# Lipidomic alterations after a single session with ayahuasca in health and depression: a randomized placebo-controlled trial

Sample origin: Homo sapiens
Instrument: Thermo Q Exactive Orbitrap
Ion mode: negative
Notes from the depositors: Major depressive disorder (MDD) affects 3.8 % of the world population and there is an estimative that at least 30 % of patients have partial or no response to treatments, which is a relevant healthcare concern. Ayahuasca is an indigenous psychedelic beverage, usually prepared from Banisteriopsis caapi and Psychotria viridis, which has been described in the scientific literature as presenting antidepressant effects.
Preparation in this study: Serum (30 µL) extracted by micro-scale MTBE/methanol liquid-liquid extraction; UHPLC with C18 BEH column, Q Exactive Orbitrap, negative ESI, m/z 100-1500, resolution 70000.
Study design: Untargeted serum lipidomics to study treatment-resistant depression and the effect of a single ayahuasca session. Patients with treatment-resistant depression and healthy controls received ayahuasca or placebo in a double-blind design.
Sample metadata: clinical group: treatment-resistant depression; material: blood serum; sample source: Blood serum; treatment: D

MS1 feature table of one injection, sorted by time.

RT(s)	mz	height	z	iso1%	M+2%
312	141.0111	2.7e5	-	-	-
312	257.1395	1.1e5	-	-	-
312	410.1627	1.0e5	-	-	-
312	259.1551	8.9e4	-	-	-
312	465.2796	9.7e4	-	-	-
312	357.1918	8.7e4	-	-	-
312	297.2799	7.6e4	-	-	-
312	216.9849	7.2e4	-	-	-
313	141.0225	2.8e5	-	-	-
313	671.2678	1.5e5	-	-	-
313	375.2751	1.3e5	-	-	-
313	140.9863	7.7e4	-	-	-
314	365.2463	2.9e5	-	-	-
314	698.2876	1.8e5	-	-	-
314	681.2955	1.8e5	-	-	-
314	367.2435	8.8e4	-	-	-
314	205.1598	8.7e4	-	-	-
314	597.2175	7.8e4	-	-	-
315	162.0196	1.5e5	-	-	-
315	406.9359	8.3e4	-	-	-
315	443.2427	7.9e4	-	-	-
316	376.8913	7.8e4	-	-	-
318	175.0975	7.8e4	-	-	-
318	117.0558	7.2e4	-	-	-
319	391.3154	9.1e4	-	-	-
319	157.0356	7.6e4	-	-	-
321	375.1847	2.9e5	-	-	-
321	161.0455	8.7e4	-	-	-
321	233.9785	7.7e4	-	-	-
321	290.9056	7.4e4	-	-	-
321	216.9179	1.5e5	-	-	-
321	221.9993	1.0e5	-	-	-
322	216.9885	1.1e5	-	-	-
322	211.9313	8.8e4	-	-	-
322	139.0230	8.6e4	-	-	-
323	490.8729	7.7e4	-	-	-
323	305.1607	7.5e4	-	-	-
324	403.1970	7.2e4	-	-	-
325	217.0139	2.6e5	-	-	-
325	134.8651	1.6e5	-	-	-
325	267.2330	1.6e5	-	-	-
325	378.9850	9.9e4	-	-	-
325	371.1705	9.8e4	-	-	-
325	231.0873	9.2e4	-	-	-
325	165.0407	7.9e4	-	-	-
326	141.0112	2.7e5	-	-	-
326	442.9797	1.3e5	-	-	-
326	173.0454	1.2e5	-	-	-
326	313.1652	1.0e5	-	-	-
326	259.1187	9.5e4	-	-	-
326	186.1136	9.2e4	-	-	-
326	129.0193	7.3e4	-	-	-
326	392.2657	2.5e5	-	-	-
326	265.1479	1.8e5	-	-	-
326	381.3374	1.2e5	-	-	-
326	531.2839	1.1e5	-	-	-
326	183.0330	9.5e4	-	-	-
326	297.2798	8.8e4	-	-	-
326	282.9481	8.5e4	-	-	-
326	331.1764	8.2e4	-	-	-
326	111.0201	7.5e4	-	-	-
327	618.2985	4.4e5	1	44	-
327	591.2794	2.9e5	1	49	-
327	100.9336	2.7e5	-	-	-
327	471.2822	2.6e5	-	-	-
327	513.3024	2.6e5	1	39	-
327	282.9712	2.3e5	-	-	-
327	125.8998	1.2e5	-	-	-
327	373.1866	1.1e5	-	-	-
327	187.1340	1.1e5	-	-	-
327	318.0367	1.1e5	-	-	-
327	283.1916	9.6e4	-	-	-
327	157.9941	9.1e4	-	-	-
327	246.9942	9.1e4	-	-	-
327	189.0075	8.5e4	-	-	-
327	497.3150	8.4e4	-	-	-
327	413.2204	8.3e4	-	-	-
327	188.0103	7.9e4	-	-	-
327	171.0663	7.9e4	-	-	-
327	203.0928	7.9e4	-	-	-
327	372.2751	7.8e4	-	-	-
327	327.2541	7.6e4	-	-	-
327	253.1444	7.5e4	-	-	-
328	280.9740	2.9e5	-	-	-
328	389.0869	2.0e5	-	-	-
328	510.3286	1.5e5	-	-	-
328	389.5013	1.3e5	-	-	-
328	445.2574	1.3e5	-	-	-
328	219.9991	1.2e5	-	-	-
328	223.0282	9.7e4	-	-	-
328	301.1654	9.4e4	-	-	-
328	298.1562	9.4e4	-	-	-
328	345.1556	9.3e4	-	-	-
328	183.0046	8.8e4	-	-	-
328	142.0121	7.7e4	-	-	-
328	542.3002	7.3e4	-	-	-
329	252.9787	2.2e5	-	-	-
329	465.3418	1.8e5	-	-	-
329	369.3009	1.2e5	-	-	-
329	116.9209	1.1e5	-	-	-
